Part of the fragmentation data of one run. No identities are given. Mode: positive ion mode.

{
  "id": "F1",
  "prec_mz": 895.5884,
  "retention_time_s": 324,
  "mass_to_charge": [184.0734, 701.5570, 895.5897],
  "intensity": [179, 1000, 183]
}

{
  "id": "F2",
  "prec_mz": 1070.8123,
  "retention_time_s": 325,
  "mass_to_charge": [430.3655, 582.2552, 621.3224, 621.3531, 638.3428, 664.5048, 720.5180, 720.5582, 723.5175, 723.5455, 723.5654, 776.5390, 918.4727, 959.3500, 1070.8086],
  "intensity": [9, 21, 16, 16, 11, 22, 81, 52, 29, 12, 38, 54, 7, 20, 1000]
}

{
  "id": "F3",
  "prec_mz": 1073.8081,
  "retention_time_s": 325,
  "mass_to_charge": [540.4684, 583.2591, 664.4668, 664.4915, 723.5397, 723.6017, 724.5646, 802.5169, 879.7343, 1011.5224, 1013.6441, 1015.7009, 1073.7952],
  "intensity": [29, 98, 194, 70, 1000, 53, 93, 55, 27, 37, 29, 22, 192]
}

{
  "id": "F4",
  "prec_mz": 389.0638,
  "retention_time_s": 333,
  "mass_to_charge": [116.9681, 134.9771, 195.0357, 371.0536, 389.0640],
  "intensity": [299, 37, 1000, 204, 63]
}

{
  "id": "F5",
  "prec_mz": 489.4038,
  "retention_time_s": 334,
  "mass_to_charge": [59.0630, 116.9660, 195.0378, 197.1245, 237.0794, 237.0894, 237.1109, 253.0867, 431.3561, 454.3394, 472.3260, 489.4034],
  "intensity": [280, 7, 56, 9, 32, 54, 30, 21, 151, 7, 7, 1000]
}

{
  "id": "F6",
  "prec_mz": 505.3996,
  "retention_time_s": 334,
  "mass_to_charge": [59.0626, 311.1499, 445.3579, 447.3855, 470.3665, 505.4065],
  "intensity": [854, 20, 31, 31, 48, 1000]
}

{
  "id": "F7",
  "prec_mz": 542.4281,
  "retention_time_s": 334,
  "mass_to_charge": [59.0632, 114.0687, 165.0918, 196.9749, 225.0077, 235.0268, 377.2372, 433.3228, 507.3101, 507.3540, 507.4881, 525.3371, 542.4260],
  "intensity": [13, 424, 45, 37, 105, 40, 68, 18, 59, 196, 20, 40, 1000]
}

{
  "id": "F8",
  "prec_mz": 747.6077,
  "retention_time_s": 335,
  "mass_to_charge": [184.0734, 689.5565, 747.6006],
  "intensity": [349, 1000, 479]
}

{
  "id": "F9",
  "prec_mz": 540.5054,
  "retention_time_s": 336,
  "mass_to_charge": [59.0615, 89.0645, 133.0875, 177.1114, 195.0294, 327.1903, 327.2100, 381.3136, 482.4579, 523.4039, 540.5125],
  "intensity": [679, 187, 153, 220, 369, 619, 359, 129, 436, 303, 1000]
}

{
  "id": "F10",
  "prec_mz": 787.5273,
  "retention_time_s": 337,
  "mass_to_charge": [184.0743, 185.0753, 341.0971, 444.2189, 503.2809, 531.6747, 601.5156, 602.5206, 638.4235, 646.4991, 668.4143, 668.4482, 727.3419, 727.5075, 728.4488, 729.5640, 729.5810, 787.5291],
  "intensity": [82, 12, 9, 28, 34, 12, 16, 51, 17, 13, 11, 22, 13, 18, 18, 13, 40, 1000]
}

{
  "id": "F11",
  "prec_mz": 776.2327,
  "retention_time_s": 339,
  "mass_to_charge": [184.0746, 223.0680, 266.9989, 281.0540, 297.0856, 341.0177, 355.0713, 371.1028, 429.0898, 445.1206, 503.1095, 571.4708, 593.4523, 717.4512, 730.5424, 741.1639, 741.2075, 776.2333],
  "intensity": [93, 51, 63, 141, 46, 147, 332, 309, 154, 184, 88, 45, 311, 319, 84, 44, 111, 1000]
}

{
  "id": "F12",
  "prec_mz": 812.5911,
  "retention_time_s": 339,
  "mass_to_charge": [184.0734, 627.5276, 754.5381, 812.5894],
  "intensity": [138, 43, 1000, 295]
}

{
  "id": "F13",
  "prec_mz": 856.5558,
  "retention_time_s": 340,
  "mass_to_charge": [59.0622, 184.0707, 478.3195, 550.3649, 577.5294, 579.5096, 579.5368, 643.5118, 662.5104, 671.4548, 700.4682, 796.4774, 796.5570, 798.5386, 798.5750, 812.5079, 838.6111, 839.5635],
  "intensity": [131, 812, 92, 93, 107, 119, 790, 125, 196, 298, 124, 232, 198, 421, 1000, 134, 163, 265]
}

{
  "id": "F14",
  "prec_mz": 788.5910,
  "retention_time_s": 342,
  "mass_to_charge": [184.0725, 594.4827, 730.5383, 788.5925],
  "intensity": [176, 26, 1000, 323]
}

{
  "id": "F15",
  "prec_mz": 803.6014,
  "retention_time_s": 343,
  "mass_to_charge": [184.0743, 203.1430, 219.1747, 220.1780, 221.1811, 620.4685, 730.4708, 744.4709, 786.5306],
  "intensity": [54, 24, 1000, 809, 203, 57, 34, 53, 281]
}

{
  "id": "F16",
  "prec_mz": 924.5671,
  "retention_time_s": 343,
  "mass_to_charge": [184.0721, 730.5327, 924.5660],
  "intensity": [104, 1000, 267]
}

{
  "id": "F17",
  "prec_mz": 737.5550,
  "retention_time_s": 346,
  "mass_to_charge": [146.9813, 184.0719, 551.5131, 554.4918, 554.5367, 678.4479, 678.4864, 678.5268, 735.2221, 737.5508],
  "intensity": [5, 10, 7, 164, 5, 12, 218, 18, 15, 1000]
}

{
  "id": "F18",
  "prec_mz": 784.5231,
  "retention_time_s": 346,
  "mass_to_charge": [184.0732, 185.0758, 219.1741, 725.4867, 726.5476, 728.4852, 766.5177, 780.5571, 782.0956],
  "intensity": [322, 61, 1000, 48, 25, 93, 25, 45, 26]
}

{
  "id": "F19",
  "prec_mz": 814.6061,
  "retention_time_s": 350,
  "mass_to_charge": [184.0734, 756.5526, 814.6045],
  "intensity": [139, 1000, 165]
}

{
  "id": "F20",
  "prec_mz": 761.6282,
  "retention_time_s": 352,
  "mass_to_charge": [184.0737, 703.5740, 761.6270],
  "intensity": [319, 1000, 141]
}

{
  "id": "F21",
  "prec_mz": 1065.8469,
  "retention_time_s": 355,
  "mass_to_charge": [184.0737, 542.4968, 666.4832, 703.5745, 704.5917, 725.5581, 726.5513, 1065.8458],
  "intensity": [174, 80, 157, 1000, 41, 711, 29, 323]
}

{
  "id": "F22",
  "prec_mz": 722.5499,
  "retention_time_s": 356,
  "mass_to_charge": [86.0978, 184.0727, 264.2748, 280.2655, 418.2027, 462.7961, 502.4980, 520.5084, 521.5125, 638.3956, 638.4202, 656.4340, 682.4493, 693.0133, 693.5102, 697.4871, 720.2262, 722.5449],
  "intensity": [5, 19, 10, 23, 5, 20, 92, 95, 8, 5, 7, 12, 42, 75, 15, 8, 8, 1000]
}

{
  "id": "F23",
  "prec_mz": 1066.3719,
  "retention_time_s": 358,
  "mass_to_charge": [184.0719, 542.4932, 543.4848, 666.4834, 667.5065, 703.5742, 704.5786, 725.5555, 725.6041, 726.5622, 828.5493],
  "intensity": [246, 85, 36, 206, 22, 1000, 479, 633, 29, 337, 20]
}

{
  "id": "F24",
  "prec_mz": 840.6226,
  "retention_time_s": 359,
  "mass_to_charge": [184.0738, 782.5668, 840.6191],
  "intensity": [128, 1000, 148]
}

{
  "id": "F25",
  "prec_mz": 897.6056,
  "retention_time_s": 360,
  "mass_to_charge": [184.0732, 703.5732, 897.5998],
  "intensity": [214, 1000, 212]
}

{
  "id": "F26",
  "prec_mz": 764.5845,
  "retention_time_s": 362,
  "mass_to_charge": [184.0733, 337.2729, 623.5006, 706.5373],
  "intensity": [272, 24, 252, 1000]
}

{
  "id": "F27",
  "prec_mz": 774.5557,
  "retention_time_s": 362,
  "mass_to_charge": [184.0733, 385.2693, 583.4761, 707.4464, 707.4984, 714.2886, 714.4879, 715.4999, 716.5585, 716.6065, 744.5462, 744.5740, 745.4717, 745.4887, 745.5321, 757.5803, 766.5121, 766.5352],
  "intensity": [803, 144, 236, 110, 139, 149, 420, 56, 1000, 56, 460, 253, 200, 57, 95, 192, 244, 222]
}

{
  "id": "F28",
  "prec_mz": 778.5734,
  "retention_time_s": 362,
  "mass_to_charge": [146.9824, 184.0740, 185.0749, 573.4888, 595.4691, 719.4605, 751.5707, 752.5568, 756.5477, 757.5588, 776.0383],
  "intensity": [97, 298, 56, 157, 997, 1000, 53, 49, 72, 87, 51]
}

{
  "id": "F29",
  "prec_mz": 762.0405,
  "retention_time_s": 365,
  "mass_to_charge": [184.0734, 346.0096, 478.3349, 502.3273, 528.5072, 573.5062, 577.5150, 599.5239, 621.4936, 703.4536, 703.5722, 704.5869, 708.4668, 725.5576, 748.5983, 749.0656, 759.6074, 762.0463],
  "intensity": [161, 24, 30, 41, 33, 32, 23, 28, 46, 31, 325, 23, 30, 36, 26, 42, 37, 1000]
}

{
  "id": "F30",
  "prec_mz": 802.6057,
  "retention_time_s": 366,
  "mass_to_charge": [184.0732, 219.1756, 220.1776, 597.4893, 619.4698, 743.4606, 744.5503, 785.5390],
  "intensity": [225, 197, 89, 29, 375, 384, 1000, 48]
}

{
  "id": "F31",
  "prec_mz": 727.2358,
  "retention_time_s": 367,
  "mass_to_charge": [146.9821, 522.5218, 544.5054, 668.4974, 725.2403],
  "intensity": [26, 33, 425, 1000, 28]
}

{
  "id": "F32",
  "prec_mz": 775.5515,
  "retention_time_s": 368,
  "mass_to_charge": [184.0732, 478.3300, 479.3373, 522.5307, 523.5305, 550.3271, 551.3353, 611.4233, 624.4949, 646.9261, 646.9846, 647.4359, 684.4670, 717.5851, 746.0299, 748.5639, 749.0452, 775.5551],
  "intensity": [62, 48, 8, 28, 10, 36, 22, 16, 11, 11, 9, 22, 27, 232, 8, 32, 10, 1000]
}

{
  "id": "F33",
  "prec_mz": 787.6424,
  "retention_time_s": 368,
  "mass_to_charge": [184.0735, 544.5146, 550.3206, 668.4910, 727.5701, 728.4647, 729.5885],
  "intensity": [316, 29, 23, 63, 308, 32, 1000]
}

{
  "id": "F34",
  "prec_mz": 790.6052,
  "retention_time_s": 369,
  "mass_to_charge": [184.0745, 369.3520, 404.3904, 732.5538, 790.5957],
  "intensity": [179, 114, 38, 1000, 282]
}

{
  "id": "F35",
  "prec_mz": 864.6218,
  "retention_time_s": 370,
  "mass_to_charge": [184.0744, 806.5676, 864.6218],
  "intensity": [116, 1000, 119]
}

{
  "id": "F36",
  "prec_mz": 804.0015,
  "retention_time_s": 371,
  "mass_to_charge": [124.9986, 184.0727, 185.0750, 186.0776, 599.5124, 621.4971, 745.5009, 745.5594, 782.5601, 782.6208, 783.5397, 783.5784, 784.5675, 784.6213],
  "intensity": [21, 1000, 132, 22, 32, 132, 60, 101, 726, 22, 83, 914, 353, 22]
}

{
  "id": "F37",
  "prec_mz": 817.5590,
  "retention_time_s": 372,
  "mass_to_charge": [184.0729, 185.0771, 645.4850, 758.5699, 759.5712, 769.4733, 806.5672, 807.5701, 808.5728, 809.5842, 810.5960, 811.5825],
  "intensity": [364, 26, 151, 28, 541, 166, 1000, 166, 163, 151, 82, 21]
}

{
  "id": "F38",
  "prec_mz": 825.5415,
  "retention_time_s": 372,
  "mass_to_charge": [184.0726, 478.3271, 478.3502, 479.3378, 550.3284, 550.3766, 623.5005, 697.4089, 712.2499, 766.5540, 767.5691, 785.4272, 806.5315, 806.5734, 807.5579, 808.5809, 809.5758, 825.5386],
  "intensity": [47, 72, 20, 13, 121, 13, 29, 28, 16, 25, 121, 19, 15, 91, 32, 16, 21, 1000]
}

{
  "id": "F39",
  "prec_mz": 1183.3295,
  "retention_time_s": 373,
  "mass_to_charge": [184.0742, 717.5839, 718.5768, 718.6037, 758.5823, 759.5707, 766.5670, 767.5814, 780.5563, 782.5705, 783.5676, 784.5587, 804.5502, 806.5728, 806.6021, 807.5906, 828.5566, 1183.3252],
  "intensity": [276, 723, 188, 544, 172, 117, 205, 203, 284, 1000, 377, 115, 640, 326, 183, 187, 263, 381]
}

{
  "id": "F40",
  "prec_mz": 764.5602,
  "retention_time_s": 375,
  "mass_to_charge": [184.0724, 579.5334, 623.4993, 764.5540],
  "intensity": [188, 571, 187, 1000]
}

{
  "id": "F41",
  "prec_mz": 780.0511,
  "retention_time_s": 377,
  "mass_to_charge": [184.0734, 185.0768, 575.5033, 597.4874, 721.4788, 758.5680, 759.5728, 760.5729, 761.5762],
  "intensity": [417, 50, 32, 100, 143, 716, 1000, 529, 25]
}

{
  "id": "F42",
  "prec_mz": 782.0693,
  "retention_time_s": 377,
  "mass_to_charge": [86.0979, 125.0004, 184.0738, 184.9634, 496.3404, 526.3289, 780.0634, 780.5481],
  "intensity": [34, 79, 1000, 42, 53, 23, 148, 24]
}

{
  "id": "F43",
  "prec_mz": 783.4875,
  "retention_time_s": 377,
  "mass_to_charge": [86.0979, 125.0005, 184.0736, 184.9632, 185.0761, 496.3365, 497.3438, 781.0635],
  "intensity": [36, 83, 1000, 57, 367, 28, 30, 152]
}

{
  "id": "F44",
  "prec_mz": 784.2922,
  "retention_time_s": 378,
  "mass_to_charge": [86.0978, 125.0004, 184.0739, 185.0765, 186.0780, 782.0529],
  "intensity": [21, 42, 1000, 383, 138, 78]
}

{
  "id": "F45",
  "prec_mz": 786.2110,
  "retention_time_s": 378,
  "mass_to_charge": [124.9991, 184.0734, 185.0767, 186.0780, 187.0811, 784.0458, 784.5616],
  "intensity": [34, 1000, 381, 358, 83, 33, 29]
}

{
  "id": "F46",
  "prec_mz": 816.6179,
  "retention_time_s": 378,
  "mass_to_charge": [184.0737, 758.5678, 816.6186],
  "intensity": [153, 1000, 158]
}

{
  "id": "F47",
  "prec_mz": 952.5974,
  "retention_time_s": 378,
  "mass_to_charge": [184.0734, 758.5688, 952.5949],
  "intensity": [107, 1000, 222]
}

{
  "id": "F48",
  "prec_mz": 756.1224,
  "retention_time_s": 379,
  "mass_to_charge": [124.9979, 184.0741, 185.0750, 738.5968, 738.6102, 753.5796],
  "intensity": [32, 1000, 94, 37, 22, 33]
}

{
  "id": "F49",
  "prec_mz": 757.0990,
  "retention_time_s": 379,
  "mass_to_charge": [184.0742, 185.0772, 754.5266],
  "intensity": [1000, 135, 27]
}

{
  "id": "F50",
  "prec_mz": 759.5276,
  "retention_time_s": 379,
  "mass_to_charge": [86.0980, 125.0005, 166.0629, 184.0736, 184.8513, 184.8658, 184.9629, 185.0758, 496.3391, 497.3425, 503.3311, 576.5054, 757.1414],
  "intensity": [51, 115, 24, 1000, 54, 30, 80, 358, 50, 66, 29, 41, 208]
}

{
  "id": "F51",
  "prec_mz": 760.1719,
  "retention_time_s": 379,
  "mass_to_charge": [86.0982, 125.0006, 184.0740, 185.0768, 186.0784, 497.3426, 757.1343, 758.1322],
  "intensity": [37, 79, 1000, 379, 119, 21, 38, 53]
}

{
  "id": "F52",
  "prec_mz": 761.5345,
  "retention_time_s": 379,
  "mass_to_charge": [125.0008, 184.0744, 185.0773, 186.0784, 187.0807, 759.1384],
  "intensity": [35, 1000, 509, 392, 57, 75]
}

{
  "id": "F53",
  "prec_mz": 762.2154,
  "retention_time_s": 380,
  "mass_to_charge": [86.0980, 125.0008, 184.0738, 185.0769, 186.0780, 187.0807, 758.5701],
  "intensity": [21, 34, 1000, 443, 395, 77, 26]
}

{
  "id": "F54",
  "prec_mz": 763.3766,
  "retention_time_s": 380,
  "mass_to_charge": [184.0734, 185.0767, 186.0787, 187.0798, 188.0845, 761.1327],
  "intensity": [1000, 487, 657, 187, 84, 57]
}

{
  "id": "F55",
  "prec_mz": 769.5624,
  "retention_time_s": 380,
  "mass_to_charge": [184.0738, 579.5347, 580.5381, 597.4855, 721.4792, 752.5483, 758.5698, 759.5750],
  "intensity": [43, 112, 1000, 20, 26, 75, 160, 20]
}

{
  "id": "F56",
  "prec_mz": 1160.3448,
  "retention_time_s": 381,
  "mass_to_charge": [184.0736, 597.4888, 721.4737, 722.4843, 745.4648, 758.5668, 759.5623, 772.5793, 780.5491, 781.5522, 782.5698, 804.5518, 805.5566, 1160.3359],
  "intensity": [84, 31, 70, 21, 35, 655, 57, 24, 1000, 189, 296, 454, 23, 425]
}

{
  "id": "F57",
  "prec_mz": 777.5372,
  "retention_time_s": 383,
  "mass_to_charge": [184.0738, 443.2550, 478.3295, 490.2999, 502.3266, 521.3030, 575.5001, 579.5316, 637.4118, 649.4270, 649.9345, 664.2748, 737.4449, 758.5649, 759.5659, 759.5917, 775.0524, 777.5394],
  "intensity": [35, 12, 107, 8, 136, 7, 40, 71, 8, 44, 9, 10, 30, 58, 8, 7, 8, 1000]
}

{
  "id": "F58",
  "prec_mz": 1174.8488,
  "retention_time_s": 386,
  "mass_to_charge": [184.0744, 746.5684, 747.5013, 747.5666, 758.5675, 759.5729, 780.5512, 781.5540, 782.5681, 783.5710, 784.5848, 785.5880, 786.6036, 806.5662, 807.5667, 808.5864, 809.5931, 1174.8510],
  "intensity": [163, 147, 36, 88, 437, 156, 322, 173, 163, 66, 1000, 430, 46, 577, 287, 281, 62, 370]
}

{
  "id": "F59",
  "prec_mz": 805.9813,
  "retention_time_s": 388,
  "mass_to_charge": [125.0002, 146.9823, 184.0731, 185.0765, 465.2364, 601.5168, 623.4995, 746.4863, 747.4894, 747.5707, 758.5690, 783.0779, 784.5822, 785.5885, 786.5880, 803.9978],
  "intensity": [23, 41, 1000, 44, 23, 139, 510, 24, 651, 239, 24, 23, 773, 999, 323, 24]
}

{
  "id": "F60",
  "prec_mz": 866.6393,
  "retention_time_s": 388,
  "mass_to_charge": [184.0727, 808.5816, 866.6354],
  "intensity": [114, 1000, 186]
}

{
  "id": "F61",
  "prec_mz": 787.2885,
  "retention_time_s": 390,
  "mass_to_charge": [125.0001, 184.0737, 185.0769, 186.0779, 187.0808, 772.5831, 784.5822, 785.0682],
  "intensity": [33, 1000, 380, 243, 28, 101, 105, 38]
}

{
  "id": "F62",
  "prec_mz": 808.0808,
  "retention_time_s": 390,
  "mass_to_charge": [125.0000, 184.0742, 624.5042, 748.4988, 785.5882, 805.9886, 806.5602],
  "intensity": [27, 1000, 26, 41, 23, 42, 27]
}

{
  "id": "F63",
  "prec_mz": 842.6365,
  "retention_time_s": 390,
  "mass_to_charge": [184.0735, 784.5825, 842.6346],
  "intensity": [134, 1000, 144]
}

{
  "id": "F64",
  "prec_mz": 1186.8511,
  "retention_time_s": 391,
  "mass_to_charge": [184.0742, 746.5709, 747.4987, 758.5738, 759.5723, 772.5812, 780.5498, 782.5696, 784.5868, 785.5944, 786.5961, 797.5897, 804.5332, 806.5683, 807.5646, 808.5790, 830.5795, 1186.8467],
  "intensity": [104, 45, 71, 72, 40, 158, 57, 63, 1000, 184, 52, 36, 37, 746, 95, 170, 63, 324]
}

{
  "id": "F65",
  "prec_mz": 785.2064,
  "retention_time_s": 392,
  "mass_to_charge": [86.0979, 125.0002, 184.0735, 184.9630, 185.0759, 496.3373, 782.0638, 783.0675],
  "intensity": [35, 82, 1000, 35, 237, 21, 22, 101]
}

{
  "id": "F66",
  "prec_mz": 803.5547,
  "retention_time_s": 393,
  "mass_to_charge": [184.0737, 185.0728, 478.3245, 502.3212, 503.3158, 504.3305, 528.3489, 601.5209, 675.4288, 744.4796, 763.4556, 763.4910, 782.5851, 784.5815, 785.5820, 786.5266, 796.5742, 803.5570],
  "intensity": [81, 11, 71, 17, 13, 12, 104, 45, 19, 13, 19, 12, 10, 48, 21, 11, 11, 1000]
}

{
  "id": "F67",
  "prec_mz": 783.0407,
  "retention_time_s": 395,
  "mass_to_charge": [125.0007, 184.0737, 185.0762, 758.5694],
  "intensity": [36, 1000, 53, 30]
}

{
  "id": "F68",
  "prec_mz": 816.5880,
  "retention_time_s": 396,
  "mass_to_charge": [184.0740, 631.5641, 756.5522, 758.5689, 816.5911],
  "intensity": [235, 24, 17, 592, 1000]
}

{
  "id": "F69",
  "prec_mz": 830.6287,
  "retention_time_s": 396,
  "mass_to_charge": [184.0734, 647.4980, 771.4848, 772.5847],
  "intensity": [133, 91, 129, 1000]
}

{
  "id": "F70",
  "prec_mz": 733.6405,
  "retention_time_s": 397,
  "mass_to_charge": [125.0001, 184.0737, 185.0764, 186.0782, 715.6014, 731.2570],
  "intensity": [28, 1000, 342, 141, 54, 40]
}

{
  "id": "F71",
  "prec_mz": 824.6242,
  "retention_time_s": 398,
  "mass_to_charge": [184.0736, 766.5742, 824.6149],
  "intensity": [188, 1000, 609]
}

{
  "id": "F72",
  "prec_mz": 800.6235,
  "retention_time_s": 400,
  "mass_to_charge": [184.0734, 742.5739, 768.5953, 800.6122],
  "intensity": [250, 1000, 22, 680]
}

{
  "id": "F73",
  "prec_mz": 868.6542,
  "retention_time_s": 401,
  "mass_to_charge": [184.0733, 810.5996, 868.6465],
  "intensity": [111, 1000, 217]
}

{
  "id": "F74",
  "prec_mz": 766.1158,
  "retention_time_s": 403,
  "mass_to_charge": [124.9995, 184.0734, 504.3516, 526.3297, 577.5154, 579.5331, 580.5401, 581.5448, 625.5203, 707.4948, 760.5858, 764.1337],
  "intensity": [28, 1000, 30, 32, 31, 31, 62, 65, 691, 97, 222, 35]
}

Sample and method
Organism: Homo sapiens
Material: blood plasma
Clinical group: treatment-resistant depression
Treatment: electroconvulsive therapy
Method: QTOF positive mode
Time: baseline before first ECT
Data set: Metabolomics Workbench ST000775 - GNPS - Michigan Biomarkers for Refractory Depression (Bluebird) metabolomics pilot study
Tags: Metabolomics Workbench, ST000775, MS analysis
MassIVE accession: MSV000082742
